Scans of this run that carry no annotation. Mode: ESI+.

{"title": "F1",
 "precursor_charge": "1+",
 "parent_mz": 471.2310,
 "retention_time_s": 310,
 "mz_array": [471.235, 443.238, 431.850, 425.221, 408.709, 407.215, 374.199, 370.201, 369.194, 352.188, 351.184, 333.172, 285.101, 273.746, 269.106, 261.103, 255.089, 247.085, 243.090, 231.091, 230.077, 229.075, 213.782, 213.080, 211.064, 195.070, 184.074, 104.107, 97.933, 61.055],
 "intensity_array": [1.00, 0.01, 0.01, 0.02, 0.01, 0.02, 0.02, 0.03, 0.32, 0.05, 0.53, 0.21, 0.07, 0.01, 0.07, 0.02, 0.01, 0.17, 0.07, 0.06, 0.02, 0.55, 0.01, 0.10, 0.07, 0.01, 0.05, 0.02, 0.01, 0.01]}

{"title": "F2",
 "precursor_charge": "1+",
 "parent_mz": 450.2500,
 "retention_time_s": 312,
 "mz_array": [450.253, 346.080, 321.167, 318.363, 313.767, 306.749, 283.113, 270.101, 269.098, 239.089, 184.073, 76.053, 64.003, 59.919],
 "intensity_array": [1.00, 0.01, 0.02, 0.01, 0.02, 0.02, 0.02, 0.02, 0.12, 0.06, 0.03, 0.01, 0.01, 0.01]}

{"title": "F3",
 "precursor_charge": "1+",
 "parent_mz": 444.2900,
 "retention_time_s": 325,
 "mz_array": [427.675, 341.683, 295.131, 292.916, 184.073, 139.175, 125.011, 125.000, 98.107, 86.096],
 "intensity_array": [0.05, 0.04, 0.04, 0.04, 1.00, 0.05, 0.04, 0.09, 0.04, 0.15]}

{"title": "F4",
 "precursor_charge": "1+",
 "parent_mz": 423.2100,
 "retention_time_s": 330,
 "mz_array": [232.938, 184.073, 65.963],
 "intensity_array": [0.23, 1.00, 0.18]}

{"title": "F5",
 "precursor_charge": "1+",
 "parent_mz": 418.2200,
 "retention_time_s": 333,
 "mz_array": [121.092, 120.089, 119.085],
 "intensity_array": [0.17, 0.66, 1.00]}

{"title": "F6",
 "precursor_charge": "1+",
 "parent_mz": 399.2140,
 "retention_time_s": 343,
 "mz_array": [399.213, 307.206, 237.167, 197.132, 195.116, 189.840, 184.072, 133.101, 129.054, 105.070, 104.948, 95.086, 93.069, 91.054, 84.874, 81.070, 79.054, 69.070, 67.055],
 "intensity_array": [1.00, 0.05, 0.03, 0.04, 0.04, 0.03, 0.03, 0.03, 0.04, 0.07, 0.03, 0.04, 0.04, 0.06, 0.03, 0.05, 0.05, 0.03, 0.07]}

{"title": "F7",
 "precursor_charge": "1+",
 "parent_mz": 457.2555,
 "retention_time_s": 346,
 "mz_array": [457.255, 349.118, 293.141, 239.089, 184.073, 86.097, 54.956],
 "intensity_array": [1.00, 0.01, 0.01, 0.01, 0.10, 0.02, 0.01]}

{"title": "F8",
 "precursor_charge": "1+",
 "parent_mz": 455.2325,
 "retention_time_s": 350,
 "mz_array": [409.225, 353.199, 336.192, 335.189, 318.179, 317.178, 184.073],
 "intensity_array": [0.06, 0.25, 0.09, 1.00, 0.04, 0.43, 0.14]}

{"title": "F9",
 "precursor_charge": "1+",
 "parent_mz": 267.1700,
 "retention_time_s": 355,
 "mz_array": [249.164, 211.149, 207.116, 197.132, 197.094, 183.117, 169.101, 127.076, 123.116, 119.085, 109.101, 85.028, 83.086, 81.070, 67.055, 57.070],
 "intensity_array": [0.95, 0.54, 0.54, 0.54, 0.75, 1.00, 0.53, 0.53, 0.60, 0.55, 0.59, 0.38, 0.59, 0.68, 0.72, 0.42]}

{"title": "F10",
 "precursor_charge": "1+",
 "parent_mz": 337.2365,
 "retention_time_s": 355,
 "mz_array": [337.234, 263.200, 235.205, 217.195, 197.081, 167.107, 161.132, 151.112, 147.117, 135.117, 133.101, 130.057, 129.054, 125.096, 123.116, 121.101, 119.085, 109.101, 107.085, 105.070, 97.101, 95.085, 95.049, 93.070, 91.054, 83.085, 83.049, 81.070, 81.034, 79.054, 69.070, 67.055, 57.070, 57.034, 55.055, 55.018],
 "intensity_array": [0.82, 0.12, 0.15, 0.29, 0.49, 0.46, 0.14, 0.42, 0.26, 0.27, 0.49, 0.11, 0.36, 0.26, 0.22, 0.33, 0.36, 0.50, 0.35, 0.33, 0.29, 0.94, 0.14, 0.54, 0.24, 0.29, 0.26, 1.00, 0.37, 0.33, 0.58, 0.66, 0.12, 0.25, 0.42, 0.26]}

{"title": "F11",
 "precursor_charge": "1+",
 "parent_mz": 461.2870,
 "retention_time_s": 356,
 "mz_array": [461.287, 291.153, 184.073, 181.116, 89.125, 86.097],
 "intensity_array": [1.00, 0.02, 0.15, 0.02, 0.02, 0.04]}

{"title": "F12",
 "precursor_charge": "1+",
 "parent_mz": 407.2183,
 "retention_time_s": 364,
 "mz_array": [389.229, 365.140, 184.073, 86.097, 71.086],
 "intensity_array": [0.19, 0.15, 1.00, 0.24, 0.15]}

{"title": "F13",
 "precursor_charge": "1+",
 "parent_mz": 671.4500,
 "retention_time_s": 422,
 "mz_array": [595.548, 489.317, 347.220, 261.926, 242.920, 184.073, 146.982, 144.136, 104.107, 93.070, 86.096, 81.070, 57.071],
 "intensity_array": [0.03, 0.04, 0.15, 0.03, 0.04, 1.00, 0.19, 0.03, 0.03, 0.03, 0.25, 0.03, 0.03]}

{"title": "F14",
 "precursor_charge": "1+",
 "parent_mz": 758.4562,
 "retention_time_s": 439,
 "mz_array": [699.383, 575.391, 185.076, 184.073, 146.982, 125.000, 104.107, 86.096, 81.034, 71.073, 57.070],
 "intensity_array": [0.07, 0.24, 0.03, 1.00, 0.07, 0.02, 0.02, 0.50, 0.02, 0.03, 0.02]}

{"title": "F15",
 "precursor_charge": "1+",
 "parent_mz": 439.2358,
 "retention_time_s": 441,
 "mz_array": [418.171, 393.229, 360.225, 338.207, 337.204, 320.197, 319.194, 269.830, 184.073, 118.980, 86.096, 85.101, 71.086, 71.049, 69.070, 57.070, 56.965],
 "intensity_array": [0.03, 0.12, 0.03, 0.08, 0.86, 0.04, 1.00, 0.02, 0.30, 0.02, 0.04, 0.03, 0.02, 0.04, 0.02, 0.03, 0.02]}

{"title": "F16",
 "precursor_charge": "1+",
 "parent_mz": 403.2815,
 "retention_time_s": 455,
 "mz_array": [403.283, 312.142, 242.887, 239.248, 184.073, 155.159, 97.026, 91.915],
 "intensity_array": [1.00, 0.06, 0.06, 0.05, 0.20, 0.05, 0.05, 0.05]}

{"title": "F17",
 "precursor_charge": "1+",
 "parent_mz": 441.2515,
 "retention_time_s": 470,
 "mz_array": [395.247, 362.238, 357.231, 340.693, 340.225, 339.221, 322.214, 321.209, 292.262, 185.077, 184.073, 95.086, 93.069, 86.096, 71.086, 67.054, 66.032, 57.070],
 "intensity_array": [0.15, 0.06, 0.05, 0.04, 0.12, 1.00, 0.04, 0.71, 0.03, 0.04, 0.24, 0.03, 0.03, 0.04, 0.03, 0.02, 0.02, 0.02]}

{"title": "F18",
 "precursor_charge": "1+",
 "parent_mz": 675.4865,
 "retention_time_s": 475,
 "mz_array": [675.481, 607.392, 556.310, 493.851, 415.215, 395.248, 362.238, 340.224, 339.221, 338.207, 337.205, 321.209, 320.195, 319.194, 289.097, 184.073, 114.066, 86.096],
 "intensity_array": [0.03, 0.03, 0.02, 0.02, 0.02, 0.15, 0.04, 0.04, 0.74, 0.04, 1.00, 0.37, 0.03, 0.84, 0.02, 0.33, 0.02, 0.02]}

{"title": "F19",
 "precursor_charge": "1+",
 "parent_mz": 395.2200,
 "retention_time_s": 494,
 "mz_array": [367.197, 354.192, 349.188, 332.182, 331.177, 330.181, 314.169, 313.167, 311.155, 265.090, 229.075, 217.035, 213.042, 209.083, 203.021, 199.026, 195.068, 191.021, 189.005, 187.026, 185.010, 181.052, 177.005, 174.990, 173.011, 170.995, 167.036, 158.994, 153.021, 145.015, 143.000, 131.000, 116.984, 116.972, 115.964],
 "intensity_array": [0.15, 0.06, 0.63, 0.08, 1.00, 0.15, 0.04, 0.36, 0.05, 0.04, 0.04, 0.05, 0.04, 0.08, 0.21, 0.17, 0.08, 0.16, 0.66, 0.20, 0.23, 0.15, 0.39, 0.54, 0.52, 0.15, 0.07, 0.39, 0.07, 0.18, 0.07, 0.26, 0.21, 0.32, 0.05]}

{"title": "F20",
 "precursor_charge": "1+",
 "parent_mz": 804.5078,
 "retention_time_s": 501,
 "mz_array": [621.448, 185.077, 184.073, 146.982, 125.000, 86.096],
 "intensity_array": [0.07, 0.03, 1.00, 0.13, 0.03, 0.25]}

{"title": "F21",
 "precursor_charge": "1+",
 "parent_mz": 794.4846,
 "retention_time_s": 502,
 "mz_array": [611.432, 187.080, 186.078, 185.077, 184.073, 146.982, 125.000, 86.096, 60.081],
 "intensity_array": [0.07, 0.02, 0.18, 0.25, 1.00, 0.06, 0.07, 0.29, 0.02]}

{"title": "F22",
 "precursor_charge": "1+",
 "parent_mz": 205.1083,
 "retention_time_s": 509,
 "mz_array": [205.108, 164.082, 163.098, 154.990, 147.092, 131.974, 122.071, 116.053, 113.964, 72.937],
 "intensity_array": [0.15, 0.05, 0.08, 0.07, 0.02, 0.37, 0.05, 0.02, 1.00, 0.08]}

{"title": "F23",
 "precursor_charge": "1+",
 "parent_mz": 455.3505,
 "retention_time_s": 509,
 "mz_array": [455.348, 437.340, 325.797, 313.190, 288.236, 115.039, 95.085, 87.044, 85.028, 82.086, 71.086, 57.070, 55.898],
 "intensity_array": [1.00, 0.06, 0.03, 0.04, 0.03, 0.22, 0.06, 0.16, 0.16, 0.03, 0.12, 0.06, 0.02]}

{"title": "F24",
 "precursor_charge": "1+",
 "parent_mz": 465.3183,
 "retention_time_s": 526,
 "mz_array": [465.318, 428.424, 424.325, 423.322, 359.038, 189.968, 163.968],
 "intensity_array": [1.00, 0.03, 0.16, 0.13, 0.03, 0.03, 0.03]}

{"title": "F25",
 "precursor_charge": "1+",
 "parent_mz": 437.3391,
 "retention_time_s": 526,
 "mz_array": [437.339, 413.782, 324.802, 222.895, 169.026, 113.000, 94.045, 83.910, 69.071],
 "intensity_array": [1.00, 0.07, 0.06, 0.07, 0.11, 0.10, 0.06, 0.06, 0.08]}

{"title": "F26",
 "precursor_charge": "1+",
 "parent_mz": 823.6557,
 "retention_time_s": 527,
 "mz_array": [545.510, 423.323, 366.355, 349.886, 253.821, 184.073, 154.021, 124.999, 86.096, 66.083, 60.081, 52.016],
 "intensity_array": [0.04, 0.59, 0.04, 0.04, 0.04, 1.00, 0.04, 0.05, 0.22, 0.04, 0.03, 0.04]}

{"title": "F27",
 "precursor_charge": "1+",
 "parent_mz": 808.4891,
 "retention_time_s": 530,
 "mz_array": [708.231, 487.219, 405.994, 365.670, 301.212, 279.054, 264.269, 258.189, 205.819, 184.073, 167.980, 146.981, 116.103, 86.097, 74.917, 72.901, 51.956],
 "intensity_array": [0.08, 0.08, 0.08, 0.07, 0.08, 0.08, 0.09, 0.07, 0.07, 1.00, 0.30, 0.27, 0.07, 0.43, 0.06, 0.07, 0.05]}

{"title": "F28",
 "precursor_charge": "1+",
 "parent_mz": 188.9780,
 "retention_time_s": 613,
 "mz_array": [172.087, 165.986, 148.086, 93.884, 75.103, 71.000],
 "intensity_array": [1.00, 0.25, 0.87, 0.25, 0.22, 0.20]}

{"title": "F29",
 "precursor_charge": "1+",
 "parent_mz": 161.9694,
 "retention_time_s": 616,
 "mz_array": [121.128, 112.059],
 "intensity_array": [0.96, 1.00]}

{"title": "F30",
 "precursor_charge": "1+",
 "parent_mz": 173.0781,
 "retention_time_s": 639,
 "mz_array": [173.079, 141.983, 138.069, 119.984, 118.967, 59.050, 58.012, 52.919],
 "intensity_array": [1.00, 0.03, 0.03, 0.02, 0.14, 0.05, 0.02, 0.02]}

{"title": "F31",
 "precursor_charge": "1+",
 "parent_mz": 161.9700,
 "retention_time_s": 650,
 "mz_array": [121.076, 65.948],
 "intensity_array": [1.00, 0.65]}

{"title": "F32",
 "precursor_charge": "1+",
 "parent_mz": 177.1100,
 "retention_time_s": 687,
 "mz_array": [177.114, 137.094, 136.087, 132.071, 84.934],
 "intensity_array": [1.00, 0.05, 0.11, 0.04, 0.04]}

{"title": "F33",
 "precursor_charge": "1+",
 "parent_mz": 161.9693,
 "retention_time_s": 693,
 "mz_array": [121.077],
 "intensity_array": [1.00]}

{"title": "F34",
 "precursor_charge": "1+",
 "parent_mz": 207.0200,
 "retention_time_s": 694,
 "mz_array": [184.001, 165.991, 165.114, 156.990, 133.974, 116.972, 115.964],
 "intensity_array": [0.11, 0.09, 0.03, 0.04, 0.26, 0.03, 1.00]}

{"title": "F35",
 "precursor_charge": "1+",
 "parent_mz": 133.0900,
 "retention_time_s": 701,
 "mz_array": [123.964, 119.956, 118.967, 117.959, 110.060, 99.006, 98.007, 93.045, 90.001, 89.060, 89.002, 64.928, 59.931],
 "intensity_array": [0.29, 0.02, 0.10, 0.13, 0.03, 0.02, 0.30, 0.03, 0.10, 1.00, 0.57, 0.30, 0.03]}

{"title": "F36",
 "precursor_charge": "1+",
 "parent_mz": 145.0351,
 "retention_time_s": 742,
 "mz_array": [122.019, 121.966, 118.967, 104.008, 103.955, 97.007, 84.960, 62.929],
 "intensity_array": [1.00, 0.42, 0.03, 0.04, 0.04, 0.05, 0.14, 0.05]}

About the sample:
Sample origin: Mus musculus
MS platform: Q Exactive
Preparation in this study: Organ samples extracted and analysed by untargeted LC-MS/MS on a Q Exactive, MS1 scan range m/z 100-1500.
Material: heart
Sex: female
Project: ABX 3D Mouse Plates 22-28
Keywords: 3DMouse
Accession: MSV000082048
